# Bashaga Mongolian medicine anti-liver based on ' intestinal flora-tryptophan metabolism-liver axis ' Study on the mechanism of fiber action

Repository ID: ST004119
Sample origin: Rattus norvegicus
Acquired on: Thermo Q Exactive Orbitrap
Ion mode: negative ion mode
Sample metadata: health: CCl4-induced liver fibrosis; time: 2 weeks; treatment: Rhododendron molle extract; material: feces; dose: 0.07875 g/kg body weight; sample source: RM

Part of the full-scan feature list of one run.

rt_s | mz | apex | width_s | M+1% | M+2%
364 | 304.9141 | 7.1e4 | 78 | - | -
364 | 425.2000 | 6.5e4 | 11 | - | -
364 | 541.2831 | 6.2e4 | 13 | - | -
364 | 637.4309 | 5.0e4 | 11 | - | -
364 | 527.3577 | 4.4e4 | 15 | - | -
366 | 465.2973 | 4.3e5 | 11 | 33 | 25
366 | 363.2540 | 4.3e5 | 6 | - | -
366 | 316.2571 | 4.2e5 | 19 | - | -
366 | 455.2675 | 3.3e5 | 11 | - | -
366 | 419.2917 | 2.4e5 | 9 | 28 | -
366 | 401.2806 | 2.2e5 | 13 | - | -
366 | 638.2183 | 1.5e5 | 6 | - | -
366 | 475.3433 | 1.2e5 | 28 | - | -
366 | 469.2956 | 1.2e5 | 11 | - | -
366 | 643.3223 | 9.9e4 | 9 | - | -
366 | 359.2258 | 9.1e4 | 9 | - | -
366 | 383.2422 | 9.0e4 | 15 | - | -
366 | 226.8690 | 8.0e4 | 69 | - | -
366 | 518.3192 | 5.4e4 | 34 | - | -
366 | 417.2643 | 4.8e4 | 26 | - | -
369 | 361.2055 | 3.0e5 | 19 | 18 | -
369 | 476.2633 | 2.5e5 | 13 | - | -
369 | 570.3532 | 1.7e5 | 9 | - | -
369 | 215.1646 | 1.4e5 | 9 | - | -
369 | 448.3146 | 1.4e5 | 15 | - | -
369 | 549.2885 | 1.3e5 | 11 | - | -
369 | 569.3132 | 1.2e5 | 13 | - | -
369 | 357.2642 | 1.2e5 | 13 | - | -
369 | 545.3136 | 1.1e5 | 17 | - | -
369 | 356.0470 | 9.4e4 | 24 | - | -
369 | 293.2121 | 7.2e4 | 11 | - | -
369 | 319.1914 | 6.6e4 | 9 | - | -
369 | 325.1656 | 6.2e4 | 21 | - | -
369 | 551.3229 | 3.5e4 | 30 | - | -
371 | 537.2156 | 2.9e5 | 15 | - | -
371 | 351.1846 | 2.3e5 | 11 | - | -
371 | 449.2436 | 2.2e5 | 15 | 16 | -
371 | 377.2000 | 1.8e5 | 6 | - | -
371 | 222.8736 | 1.7e5 | 78 | - | -
371 | 539.2163 | 1.5e5 | 15 | 22 | -
371 | 277.1806 | 1.2e5 | 9 | - | -
371 | 505.2647 | 1.1e5 | 19 | - | -
371 | 500.3330 | 1.0e5 | 6 | - | -
371 | 211.1333 | 9.9e4 | 26 | - | -
371 | 492.3412 | 9.1e4 | 28 | - | -
371 | 539.2679 | 8.4e4 | 26 | - | -
371 | 545.2093 | 7.5e4 | 9 | - | -
371 | 476.2492 | 7.4e4 | 13 | - | -
371 | 507.3687 | 7.3e4 | 62 | - | -
371 | 225.1491 | 7.2e4 | 6 | - | -
371 | 112.9978 | 5.9e4 | 24 | - | -
371 | 565.3742 | 5.7e4 | 15 | - | -
373 | 191.8542 | 3.7e5 | 54 | - | -
373 | 201.8472 | 3.5e5 | 52 | - | -
373 | 145.8610 | 2.9e5 | 80 | - | -
373 | 185.8648 | 2.8e5 | 39 | - | -
373 | 559.1970 | 2.3e5 | 15 | 18 | -
373 | 139.8716 | 1.8e5 | 60 | - | -
373 | 551.2680 | 1.6e5 | 13 | - | -
373 | 372.1664 | 1.6e5 | 9 | - | -
373 | 159.8776 | 1.6e5 | 56 | - | -
373 | 462.3311 | 1.4e5 | 35 | - | -
373 | 158.8456 | 1.3e5 | 49 | - | -
373 | 401.1999 | 1.3e5 | 9 | - | -
373 | 584.2122 | 1.1e5 | 9 | - | -
373 | 209.0659 | 6.6e4 | 19 | - | -
373 | 621.3994 | 6.2e4 | 9 | - | -
375 | 505.2386 | 4.7e5 | 13 | 28 | -
375 | 626.2186 | 3.9e5 | 6 | - | -
375 | 837.4951 | 3.9e5 | 9 | 58 | -
375 | 544.1767 | 3.1e5 | 11 | - | -
375 | 483.2771 | 3.1e5 | 11 | - | -
375 | 863.6019 | 2.7e5 | 9 | - | -
375 | 571.1955 | 2.7e5 | 9 | - | -
375 | 423.1874 | 2.2e5 | 11 | - | -
375 | 851.6392 | 2.1e5 | 9 | - | -
375 | 176.8252 | 2.1e5 | 26 | - | -
375 | 481.1809 | 1.8e5 | 13 | - | -
375 | 883.5009 | 1.7e5 | 11 | - | -
375 | 589.2303 | 1.6e5 | 13 | - | -
375 | 603.2846 | 1.4e5 | 9 | - | -
375 | 841.6170 | 1.4e5 | 15 | - | -
375 | 544.2503 | 1.4e5 | 15 | - | -
375 | 123.9006 | 1.3e5 | 13 | - | -
375 | 529.1467 | 1.2e5 | 9 | - | -
375 | 760.3234 | 1.1e5 | 11 | - | -
375 | 525.1522 | 1.1e5 | 6 | - | -
375 | 563.2669 | 1.1e5 | 19 | - | -
375 | 469.3164 | 1.1e5 | 35 | - | -
375 | 877.6173 | 9.9e4 | 9 | - | -
375 | 379.2489 | 9.1e4 | 49 | - | -
375 | 558.3650 | 9.0e4 | 39 | - | -
375 | 229.1802 | 3.4e4 | 15 | - | -
377 | 534.1919 | 5.2e5 | 13 | - | -
377 | 345.2101 | 3.8e5 | 11 | - | -
377 | 552.1267 | 3.4e5 | 13 | 28 | 99
377 | 527.2594 | 3.2e5 | 15 | - | -
377 | 475.2476 | 3.1e5 | 19 | - | -
377 | 391.3066 | 2.9e5 | 13 | - | -
377 | 487.1736 | 2.8e5 | 11 | - | -
377 | 867.5294 | 2.7e5 | 9 | 54 | -
377 | 516.1498 | 2.6e5 | 13 | 51 | 49
377 | 567.2630 | 2.0e5 | 6 | - | -
377 | 508.1999 | 2.0e5 | 13 | - | -
377 | 573.2511 | 1.7e5 | 11 | - | -
377 | 607.1944 | 1.7e5 | 11 | - | -
377 | 492.2355 | 1.6e5 | 9 | - | -
377 | 821.5322 | 1.5e5 | 6 | - | -
377 | 598.1917 | 1.5e5 | 9 | - | -
377 | 499.2735 | 1.4e5 | 13 | - | -
377 | 391.4893 | 1.3e5 | 11 | - | -
377 | 403.2485 | 1.2e5 | 11 | - | -
377 | 532.2131 | 1.2e5 | 9 | - | -
377 | 538.2337 | 9.6e4 | 15 | - | -
377 | 543.2338 | 9.4e4 | 13 | - | -
377 | 119.9456 | 9.0e4 | 41 | - | -
377 | 836.4870 | 8.6e4 | 9 | - | -
377 | 136.8709 | 8.4e4 | 19 | - | -
377 | 554.2046 | 8.0e4 | 15 | - | -
377 | 653.4263 | 7.9e4 | 11 | - | -
377 | 175.8273 | 6.4e4 | 19 | - | -
377 | 237.0611 | 4.2e4 | 24 | - | -
379 | 417.2283 | 5.4e5 | 13 | 29 | -
379 | 287.2226 | 4.1e5 | 9 | - | -
379 | 480.2234 | 2.6e5 | 11 | - | -
379 | 201.8013 | 1.4e5 | 86 | - | -
379 | 537.3791 | 8.8e4 | 37 | - | -
379 | 243.1962 | 7.7e4 | 6 | - | -
379 | 365.2331 | 6.8e4 | 11 | - | -
379 | 357.2284 | 6.0e4 | 17 | - | -
379 | 329.0280 | 6.0e4 | 50 | - | -
379 | 333.2070 | 5.7e4 | 37 | - | -
379 | 543.3345 | 5.6e4 | 28 | - | -
379 | 541.2113 | 5.0e4 | 13 | - | -
381 | 455.3163 | 4.0e5 | 11 | - | -
381 | 431.3166 | 1.4e5 | 9 | - | -
381 | 407.2108 | 1.0e5 | 9 | - | -
381 | 260.7717 | 8.9e4 | 28 | - | -
381 | 164.9262 | 8.7e4 | 28 | - | -
381 | 341.2331 | 8.4e4 | 11 | - | -
381 | 637.4315 | 7.3e4 | 50 | - | -
381 | 405.2298 | 6.4e4 | 11 | - | -
381 | 499.3253 | 4.1e4 | 17 | - | -
384 | 512.2991 | 4.6e5 | 9 | - | -
384 | 488.3325 | 4.2e5 | 9 | 25 | -
384 | 551.3042 | 2.2e5 | 17 | - | -
384 | 471.3439 | 2.1e5 | 13 | 32 | -
384 | 266.1760 | 1.8e5 | 9 | - | -
384 | 500.3109 | 1.1e5 | 17 | - | -
384 | 508.3353 | 9.8e4 | 13 | - | -
384 | 445.2574 | 8.2e4 | 6 | - | -
384 | 355.2124 | 6.9e4 | 15 | - | -
384 | 368.2805 | 4.3e4 | 15 | - | -
384 | 506.3201 | 4.2e4 | 17 | - | -
386 | 420.2504 | 4.9e5 | 9 | - | -
386 | 186.8967 | 4.9e5 | 26 | - | -
386 | 374.2447 | 4.8e5 | 9 | - | -
386 | 124.8900 | 4.4e5 | 84 | - | -
386 | 170.8831 | 3.8e5 | 78 | - | -
386 | 521.3484 | 2.4e5 | 32 | 27 | -
386 | 459.3117 | 2.3e5 | 58 | - | -
386 | 102.9474 | 2.3e5 | 69 | - | -
386 | 212.8840 | 1.9e5 | 71 | - | -
386 | 407.3276 | 1.9e5 | 6 | - | -
386 | 188.8938 | 1.9e5 | 24 | - | -
386 | 163.9277 | 1.5e5 | 15 | - | -
386 | 103.9189 | 1.4e5 | 50 | - | -
386 | 213.9159 | 1.4e5 | 32 | - | -
386 | 643.3233 | 1.2e5 | 6 | - | -
386 | 161.8747 | 1.0e5 | 86 | - | -
386 | 433.2954 | 9.7e4 | 9 | - | -
386 | 166.8907 | 8.9e4 | 26 | - | -
386 | 136.9086 | 8.1e4 | 52 | - | -
386 | 155.8959 | 7.8e4 | 15 | - | -
386 | 550.1109 | 6.9e4 | 9 | - | -
386 | 541.3745 | 6.4e4 | 58 | - | -
386 | 552.1075 | 6.0e4 | 13 | - | -
386 | 144.9422 | 5.9e4 | 35 | - | -
386 | 138.8589 | 4.8e4 | 11 | - | -
386 | 178.9149 | 4.7e4 | 17 | - | -
386 | 551.3590 | 4.6e4 | 28 | - | -
386 | 489.2856 | 4.5e4 | 41 | - | -
386 | 163.8385 | 4.4e4 | 43 | - | -
386 | 465.2852 | 4.3e4 | 52 | - | -
386 | 512.3304 | 4.2e4 | 22 | - | -
386 | 178.9480 | 4.2e4 | 13 | - | -
388 | 453.2316 | 5.7e5 | 11 | 28 | -
388 | 265.2172 | 1.6e5 | 17 | - | -
388 | 242.0277 | 1.3e5 | 9 | - | -
388 | 565.2836 | 6.7e4 | 15 | - | -
388 | 476.3086 | 5.6e4 | 30 | - | -
388 | 465.2311 | 3.6e4 | 13 | - | -
388 | 326.1876 | 3.4e4 | 17 | - | -
390 | 469.2958 | 5.1e5 | 9 | 29 | -
390 | 465.3217 | 3.6e5 | 11 | 28 | -
390 | 501.2890 | 2.7e5 | 11 | - | -
390 | 224.8264 | 1.3e5 | 50 | - | -
390 | 339.2539 | 9.9e4 | 15 | - | -
390 | 659.3180 | 8.9e4 | 13 | - | -
390 | 618.3037 | 7.4e4 | 11 | - | -
390 | 193.8148 | 6.7e4 | 60 | - | -
390 | 443.3016 | 5.5e4 | 11 | - | -
390 | 259.9335 | 4.9e4 | 45 | - | -
390 | 526.3847 | 4.6e4 | 9 | - | -
390 | 489.3585 | 4.4e4 | 17 | - | -
390 | 468.3060 | 4.2e4 | 11 | - | -
390 | 525.3426 | 3.5e4 | 17 | - | -
390 | 218.8759 | 3.4e4 | 24 | - | -
390 | 110.9416 | 3.2e4 | 11 | - | -
392 | 283.1912 | 1.6e5 | 15 | - | -
392 | 551.2684 | 1.5e5 | 11 | - | -
392 | 527.3038 | 1.2e5 | 13 | - | -
392 | 249.1130 | 1.1e5 | 11 | - | -
392 | 383.1897 | 9.4e4 | 11 | - | -
392 | 511.3635 | 7.7e4 | 20 | - | -
392 | 527.2690 | 7.6e4 | 17 | - | -
392 | 337.8764 | 5.9e4 | 20 | - | -
392 | 206.9720 | 5.7e4 | 26 | - | -
392 | 375.1844 | 4.5e4 | 19 | - | -
392 | 391.2159 | 4.4e4 | 11 | - | -
392 | 379.2126 | 4.4e4 | 13 | - | -
392 | 531.3317 | 4.3e4 | 19 | - | -
392 | 177.8439 | 3.1e4 | 22 | - | -
392 | 138.9057 | 3.0e4 | 13 | - | -
392 | 321.9039 | 2.9e4 | 22 | - | -
394 | 387.2540 | 3.0e5 | 17 | 30 | -
394 | 475.3437 | 2.8e5 | 26 | 40 | -
394 | 388.3068 | 2.1e5 | 13 | - | -
394 | 433.2593 | 1.6e5 | 11 | - | -
394 | 496.3023 | 1.3e5 | 11 | - | -
394 | 361.2418 | 1.2e5 | 9 | - | -
394 | 191.1069 | 8.6e4 | 52 | - | -
394 | 488.3095 | 3.7e4 | 15 | - | -
394 | 198.8077 | 3.5e4 | 13 | - | -
394 | 111.0187 | 2.8e4 | 48 | - | -
397 | 445.2958 | 4.0e5 | 11 | 34 | -
397 | 222.8293 | 1.2e5 | 71 | - | -
397 | 221.8419 | 9.9e4 | 15 | - | -
397 | 205.8390 | 8.3e4 | 15 | - | -
397 | 350.2369 | 8.1e4 | 15 | - | -
397 | 540.3618 | 6.7e4 | 37 | - | -
397 | 325.2016 | 5.1e4 | 39 | - | -
397 | 178.8331 | 4.6e4 | 41 | - | -
397 | 375.2196 | 3.4e4 | 28 | - | -
399 | 538.3537 | 2.7e5 | 9 | - | -
399 | 623.3259 | 1.4e5 | 11 | - | -
399 | 417.2645 | 9.3e4 | 13 | - | -
399 | 405.2313 | 7.3e4 | 11 | - | -
399 | 192.9581 | 6.6e4 | 37 | - | -
399 | 447.2756 | 6.5e4 | 17 | - | -
399 | 419.2438 | 4.7e4 | 11 | - | -
399 | 215.8679 | 3.6e4 | 13 | - | -
401 | 621.4003 | 3.9e5 | 9 | 34 | -
401 | 433.3322 | 3.6e5 | 9 | - | -
401 | 618.1736 | 3.4e5 | 13 | 27 | 88
401 | 483.3115 | 2.5e5 | 11 | - | -
401 | 359.2803 | 2.0e5 | 9 | - | -
401 | 295.1548 | 1.7e5 | 9 | - | -
401 | 504.3695 | 1.5e5 | 13 | 33 | -
401 | 408.2519 | 1.1e5 | 11 | 30 | -
401 | 622.1662 | 9.0e4 | 7 | - | -
401 | 460.3151 | 7.5e4 | 52 | - | -
401 | 583.2037 | 6.6e4 | 11 | - | -
401 | 637.2426 | 6.1e4 | 9 | - | -
401 | 801.3754 | 5.7e4 | 9 | - | -
401 | 407.1899 | 5.5e4 | 9 | - | -
401 | 266.1513 | 2.9e4 | 15 | - | -
403 | 215.1646 | 2.8e5 | 6 | - | -
403 | 421.1900 | 1.3e5 | 22 | - | -
403 | 610.2231 | 1.2e5 | 11 | - | -
403 | 377.2099 | 1.0e5 | 11 | - | -
403 | 120.8975 | 6.4e4 | 71 | - | -
403 | 421.3074 | 6.4e4 | 15 | - | -
403 | 331.1915 | 3.7e4 | 13 | - | -
403 | 511.3092 | 3.0e4 | 17 | - | -
405 | 345.2103 | 3.5e5 | 15 | - | -
405 | 506.2497 | 3.3e5 | 11 | 27 | -
405 | 917.6863 | 1.6e5 | 13 | 59 | -
405 | 467.3139 | 1.4e5 | 9 | - | -
405 | 593.3069 | 1.2e5 | 13 | 44 | -
405 | 425.2457 | 1.1e5 | 11 | - | -
405 | 181.0708 | 8.8e4 | 71 | - | -
405 | 307.1914 | 8.7e4 | 9 | - | -
405 | 341.2695 | 8.4e4 | 6 | - | -
405 | 405.1947 | 8.3e4 | 15 | - | -
405 | 457.2853 | 7.8e4 | 6 | - | -
405 | 640.4504 | 7.3e4 | 45 | - | -
405 | 555.3327 | 6.4e4 | 20 | - | -
405 | 655.2771 | 5.8e4 | 11 | - | -
405 | 203.8441 | 4.9e4 | 80 | - | -
405 | 175.8273 | 4.6e4 | 13 | - | -
407 | 435.2750 | 4.6e5 | 13 | 31 | -
407 | 301.2382 | 4.5e5 | 9 | - | -
407 | 450.2626 | 3.9e5 | 13 | 24 | -
407 | 847.6083 | 3.9e5 | 6 | 50 | 23
407 | 477.3584 | 3.7e5 | 13 | 37 | -
407 | 469.2959 | 3.7e5 | 11 | 27 | -
407 | 403.2488 | 3.6e5 | 11 | 30 | -
407 | 501.2891 | 3.3e5 | 13 | 25 | -
407 | 383.3278 | 2.9e5 | 6 | - | -
407 | 455.2474 | 2.7e5 | 11 | - | -
407 | 587.2896 | 2.4e5 | 13 | 41 | -
407 | 533.2579 | 2.2e5 | 9 | - | -
407 | 523.2405 | 1.9e5 | 13 | - | -
407 | 395.2107 | 1.6e5 | 11 | - | -
407 | 486.3185 | 1.6e5 | 9 | - | -
407 | 541.2932 | 1.6e5 | 11 | - | -
407 | 351.1844 | 1.5e5 | 11 | - | -
407 | 542.3108 | 1.5e5 | 9 | - | -
407 | 671.2494 | 1.4e5 | 15 | - | -
407 | 467.2470 | 1.2e5 | 11 | - | -
407 | 513.2883 | 1.1e5 | 33 | - | -
407 | 523.3279 | 1.0e5 | 13 | - | -
407 | 489.1945 | 9.5e4 | 13 | - | -
407 | 307.1550 | 9.3e4 | 9 | - | -
407 | 609.3092 | 9.1e4 | 9 | - | -
407 | 602.2536 | 7.2e4 | 6 | - | -
407 | 584.1927 | 6.4e4 | 9 | - | -
407 | 519.2273 | 6.2e4 | 11 | - | -
407 | 112.9979 | 5.9e4 | 13 | - | -
407 | 539.1907 | 5.8e4 | 17 | - | -
407 | 328.0522 | 4.9e4 | 30 | - | -
407 | 581.3690 | 4.8e4 | 24 | - | -
407 | 134.8740 | 4.7e4 | 46 | - | -
409 | 603.2619 | 5.2e5 | 15 | 27 | 20
409 | 538.3139 | 3.7e5 | 11 | 34 | -
409 | 620.2506 | 3.4e5 | 11 | 41 | -
409 | 539.2996 | 2.6e5 | 13 | - | -
409 | 266.1034 | 2.5e5 | 9 | - | -
409 | 153.8989 | 1.6e5 | 71 | - | -
409 | 337.1689 | 8.9e4 | 9 | - | -
409 | 565.3743 | 7.3e4 | 39 | - | -
409 | 593.2324 | 7.0e4 | 13 | - | -
409 | 215.8799 | 6.6e4 | 80 | - | -
409 | 128.8769 | 6.6e4 | 33 | - | -
409 | 285.2072 | 6.3e4 | 13 | - | -
409 | 493.2630 | 5.8e4 | 22 | - | -
409 | 439.1288 | 3.8e4 | 13 | - | -
412 | 312.2262 | 2.5e5 | 11 | - | -
412 | 387.2541 | 1.9e5 | 9 | - | -
412 | 564.3332 | 1.6e5 | 9 | - | -
412 | 423.3114 | 1.1e5 | 9 | - | -
412 | 146.9223 | 8.5e4 | 54 | - | -
412 | 601.2682 | 6.7e4 | 15 | - | -
412 | 585.3267 | 5.9e4 | 11 | - | -
412 | 105.9590 | 4.6e4 | 60 | - | -
412 | 161.8416 | 3.8e4 | 22 | - | -
412 | 288.9365 | 3.2e4 | 15 | - | -
414 | 433.3320 | 2.6e5 | 11 | - | -
414 | 622.1866 | 2.5e5 | 11 | 46 | 27
414 | 620.1903 | 2.4e5 | 9 | - | -
414 | 584.2125 | 2.3e5 | 11 | 32 | 57
414 | 207.9179 | 2.0e5 | 58 | - | -
414 | 570.1605 | 1.6e5 | 7 | - | -
414 | 224.8706 | 1.4e5 | 80 | - | -
414 | 336.8587 | 9.0e4 | 33 | - | -
414 | 307.8559 | 7.4e4 | 26 | - | -
414 | 643.4701 | 6.9e4 | 28 | - | -
414 | 611.2310 | 6.1e4 | 7 | - | -
414 | 663.4450 | 4.9e4 | 30 | - | -
414 | 324.8460 | 4.6e4 | 20 | - | -
414 | 297.8272 | 4.0e4 | 17 | - | -
414 | 419.2803 | 3.9e4 | 13 | - | -
414 | 123.8933 | 3.7e4 | 15 | - | -
414 | 209.0660 | 3.3e4 | 22 | - | -
414 | 495.2954 | 3.0e4 | 17 | - | -
416 | 476.2784 | 4.5e5 | 9 | - | -
416 | 224.9083 | 2.7e5 | 24 | - | -
416 | 441.3007 | 2.5e5 | 11 | - | -
416 | 325.2383 | 1.8e5 | 20 | - | -
416 | 197.8890 | 1.7e5 | 26 | - | -
416 | 556.3490 | 1.7e5 | 22 | 31 | -
416 | 537.3247 | 1.6e5 | 19 | - | -
416 | 481.3537 | 1.5e5 | 9 | - | -
416 | 299.2591 | 7.5e4 | 13 | - | -
416 | 213.8826 | 5.7e4 | 22 | - | -
416 | 426.2942 | 5.6e4 | 26 | - | -
416 | 301.0331 | 4.1e4 | 22 | - | -
416 | 178.9149 | 3.9e4 | 13 | - | -
416 | 279.7968 | 3.3e4 | 13 | - | -
416 | 148.9691 | 3.1e4 | 30 | - | -
416 | 469.2583 | 2.9e4 | 20 | - | -
418 | 209.9484 | 4.2e5 | 22 | 13 | 17
418 | 490.3533 | 3.5e5 | 7 | 27 | -
418 | 225.9261 | 2.7e5 | 80 | - | -
418 | 497.2944 | 2.5e5 | 17 | 31 | -
418 | 527.3038 | 2.3e5 | 13 | - | -
418 | 255.8220 | 2.3e5 | 22 | - | -
418 | 538.1874 | 1.7e5 | 19 | - | -
418 | 257.8190 | 1.7e5 | 50 | - | -
418 | 213.9160 | 1.3e5 | 22 | - | -
418 | 180.9181 | 1.2e5 | 24 | - | -
418 | 207.8361 | 1.0e5 | 17 | - | -
418 | 239.9033 | 9.7e4 | 20 | - | -
418 | 427.2850 | 9.5e4 | 7 | - | -
418 | 467.3376 | 8.3e4 | 15 | - | -
418 | 243.1963 | 8.0e4 | 9 | - | -
418 | 259.8161 | 7.5e4 | 15 | - | -
418 | 240.9017 | 7.4e4 | 17 | - | -
418 | 193.9100 | 6.6e4 | 13 | - | -
